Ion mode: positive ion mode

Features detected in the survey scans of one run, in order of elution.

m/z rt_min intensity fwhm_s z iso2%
158.006 5.79 1.5e1 4 - -
613.309 5.79 1.3e1 5 - -
102.091 5.80 2.7e1 14 - -
156.976 5.80 9.9e0 3 - -
223.998 5.81 6.1e0 3 - -
258.888 5.82 1.2e1 4 - -
185.987 5.83 1.7e1 8 - -
115.970 5.83 1.4e1 8 - -
145.931 5.86 9.4e0 5 - -
493.133 5.86 7.1e0 4 - -
100.012 5.86 6.1e0 4 - -
201.014 5.87 3.8e1 12 - -
775.188 5.88 2.0e1 4 - -
157.005 5.88 6.1e0 5 - -
142.966 5.89 1.2e1 3 - -
121.031 5.90 1.3e1 3 - -
208.954 5.90 7.1e0 3 - -
237.963 5.91 3.5e1 5 - -
110.020 5.91 2.0e1 16 - -
111.985 5.92 2.0e1 7 - -
169.984 5.93 1.8e1 6 - -
147.975 5.94 5.2e0 5 - -
158.001 5.94 1.0e1 7 - -
982.608 5.94 5.1e0 6 - -
140.998 5.96 7.8e0 6 - -
745.201 5.97 2.3e1 4 - -
156.967 5.98 7.1e0 10 - -
142.968 6.00 1.4e1 4 - -
117.969 6.01 6.3e0 5 - -
719.205 6.02 8.1e0 4 - -
115.971 6.03 1.7e1 3 - -
631.167 6.04 1.7e1 3 - -
158.007 6.05 1.4e1 7 - -
242.888 6.05 5.1e0 4 - -
659.198 6.05 3.5e1 5 - -
102.094 6.06 2.7e1 20 - -
126.961 6.06 5.1e0 3 - -
169.975 6.07 1.3e1 2 - -
1548.492 6.07 8.1e0 6 - -
776.208 6.08 1.4e1 4 - -
117.959 6.08 1.0e1 3 - -
185.983 6.09 2.7e1 6 - -
182.989 6.10 3.5e1 12 - -
156.000 6.11 5.5e0 3 - -
155.004 6.11 4.3e1 6 - -
114.974 6.11 1.3e1 4 - -
125.976 6.11 5.1e0 2 - -
629.132 6.12 2.8e1 5 - -
156.990 6.12 7.2e0 3 - -
690.202 6.13 2.9e1 3 - -
111.523 6.15 8.1e0 4 - -
112.518 6.15 6.1e0 4 - -
100.015 6.15 5.1e0 4 - -
113.019 6.16 7.1e0 6 - -
155.000 6.16 4.3e1 4 - -
201.010 6.17 3.2e1 5 - -
185.989 6.17 1.9e1 13 - -
100.010 6.19 6.7e0 8 - -
183.993 6.20 8.1e0 7 - -
145.944 6.22 1.0e1 4 - -
155.004 6.22 4.0e1 5 - -
111.984 6.22 2.1e1 12 - -
115.968 6.22 2.0e1 14 - -
201.013 6.23 3.3e1 10 - -
186.959 6.23 2.7e1 9 - -
643.180 6.23 6.1e0 3 - -
100.510 6.24 1.7e1 31 - -
155.000 6.25 3.9e1 4 - -
112.520 6.25 5.1e0 5 - -
113.016 6.27 8.0e0 4 - -
102.096 6.27 3.1e1 4 - -
690.209 6.27 2.2e1 4 - -
111.520 6.27 9.1e0 3 - -
431.145 6.29 1.5e1 4 - -
149.954 6.29 8.1e0 9 - -
481.327 6.30 2.3e1 6 - -
179.143 6.30 2.2e1 4 - -
714.304 6.30 1.7e1 2 - -
161.132 6.30 1.0e1 2 - -
112.960 6.30 1.0e1 8 - -
197.157 6.30 9.1e0 5 - -
139.961 6.33 1.2e1 3 - -
182.985 6.33 3.2e1 7 - -
141.000 6.33 8.1e0 6 - -
112.018 6.34 3.4e1 24 - -
111.524 6.34 1.3e1 3 - -
201.009 6.35 2.9e1 6 - -
114.973 6.35 1.1e1 3 - -
142.969 6.37 1.7e1 4 - -
112.957 6.37 7.1e0 3 - -
802.224 6.38 3.0e1 4 - -
760.217 6.38 1.9e1 3 - -
113.015 6.38 5.1e0 4 - -
559.183 6.38 3.3e1 3 1 -
547.294 6.39 2.3e1 4 - -
874.168 6.40 3.8e1 3 - -
102.093 6.41 2.6e1 34 - -
417.587 6.41 7.1e0 4 - -
185.990 6.44 1.9e1 13 - -
130.012 6.44 6.1e0 4 - -
